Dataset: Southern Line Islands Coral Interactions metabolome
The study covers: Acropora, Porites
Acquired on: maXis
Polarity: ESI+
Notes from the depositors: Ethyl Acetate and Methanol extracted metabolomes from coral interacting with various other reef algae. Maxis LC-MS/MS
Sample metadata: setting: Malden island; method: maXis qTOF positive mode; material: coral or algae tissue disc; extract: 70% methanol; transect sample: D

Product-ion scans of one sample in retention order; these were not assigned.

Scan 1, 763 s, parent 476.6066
strong (>30%): 473.505 333.217 387.417 365.289 153.100 363.351 157.128 473.446 135.053 291.250

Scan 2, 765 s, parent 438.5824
strong (>30%): 186.232 436.372
medium (5-30%): 320.341 385.285 224.930 237.201 391.341 188.121 352.268 436.310

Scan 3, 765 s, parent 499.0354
strong (>30%): 159.003 227.009 496.674
medium (5-30%): 497.502 496.397 497.445 370.295 437.367 233.171 497.022

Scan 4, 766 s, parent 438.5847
strong (>30%): 186.230
medium (5-30%): 251.237 149.160 394.352 200.251 238.234 372.278 359.267 139.144 193.141

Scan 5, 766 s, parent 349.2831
strong (>30%): 119.036 205.142 219.151 95.104 223.154 121.124 289.200 347.275 235.181 165.126

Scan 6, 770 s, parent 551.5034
strong (>30%): 551.504 492.685 549.508 464.651 279.202 549.747 159.009 548.728 549.968 209.142

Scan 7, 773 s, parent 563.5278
strong (>30%): 227.011 563.522 159.004
medium (5-30%): 560.563 561.525 426.366 561.488 109.128 510.691 561.564

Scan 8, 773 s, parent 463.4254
strong (>30%): 463.423
medium (5-30%): 461.478 461.401 461.434 401.399 393.299 403.297 108.000 347.280 407.327

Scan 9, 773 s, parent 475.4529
strong (>30%): 473.511 223.153 473.435 153.089 159.008 165.100 231.156 389.395 235.191 392.262

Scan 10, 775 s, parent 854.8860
strong (>30%): 854.878 363.016
medium (5-30%): 227.009 159.010 244.004 522.713 448.006 378.991 380.009 851.935

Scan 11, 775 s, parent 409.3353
strong (>30%): 407.313 235.192 251.191 351.219 135.059 151.151 407.414 147.153 224.275 389.307

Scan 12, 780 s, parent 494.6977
strong (>30%): 159.010 227.015 123.077 478.659 318.879
medium (5-30%): 492.368 229.146 270.053 407.324 337.268

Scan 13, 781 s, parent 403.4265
strong (>30%): 211.184 331.319 135.122 179.120 317.304 193.130 267.183 263.242 388.410 271.225

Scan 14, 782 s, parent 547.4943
strong (>30%): 545.554 123.077 545.592 291.326 227.024 492.702 235.198 377.331 203.177 378.392

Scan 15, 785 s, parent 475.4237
strong (>30%): 473.522 172.163 473.450 473.375 473.437 197.217 475.425 263.235 375.353
medium (5-30%): 291.313

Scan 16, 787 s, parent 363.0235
strong (>30%): 158.998 227.005 361.351 361.307 347.266
medium (5-30%): 295.227 173.108 164.107 234.173 121.016

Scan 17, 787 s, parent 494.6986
strong (>30%): 227.002 159.001
medium (5-30%): 492.425 181.134 426.356 492.890 267.189 291.980 364.356 235.198

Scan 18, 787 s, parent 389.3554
strong (>30%): 333.242 387.340 264.961 151.076 177.138 251.181 331.281 333.272 179.029 319.186

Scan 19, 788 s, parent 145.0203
strong (>30%): 103.978 121.994 131.990 105.973 133.989 103.892 134.011 132.100 131.968
medium (5-30%): 132.123

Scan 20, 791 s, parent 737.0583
strong (>30%): 227.009 431.023 363.021 499.035
medium (5-30%): 567.038 703.029 295.003 635.042 705.036 704.054

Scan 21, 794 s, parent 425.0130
strong (>30%): 220.996 288.996 214.978 362.988 380.991 423.314
medium (5-30%): 233.011 416.931 232.984 317.086

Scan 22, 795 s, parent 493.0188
strong (>30%): 220.995
medium (5-30%): 491.423 250.998 244.977 394.983 115.104 233.017 232.203 251.191 401.354

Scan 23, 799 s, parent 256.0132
strong (>30%): 158.971 140.952 176.988
medium (5-30%): 137.958 156.929 101.983 164.996 147.128 153.075 158.925

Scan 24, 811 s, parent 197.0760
strong (>30%): 157.016 107.024 175.027 117.009 139.015 155.955 106.043 176.024 116.991 145.143

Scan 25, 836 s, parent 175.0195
strong (>30%): 175.019 139.989 138.989 167.004 121.137 157.005 155.938 114.969 120.953 120.990
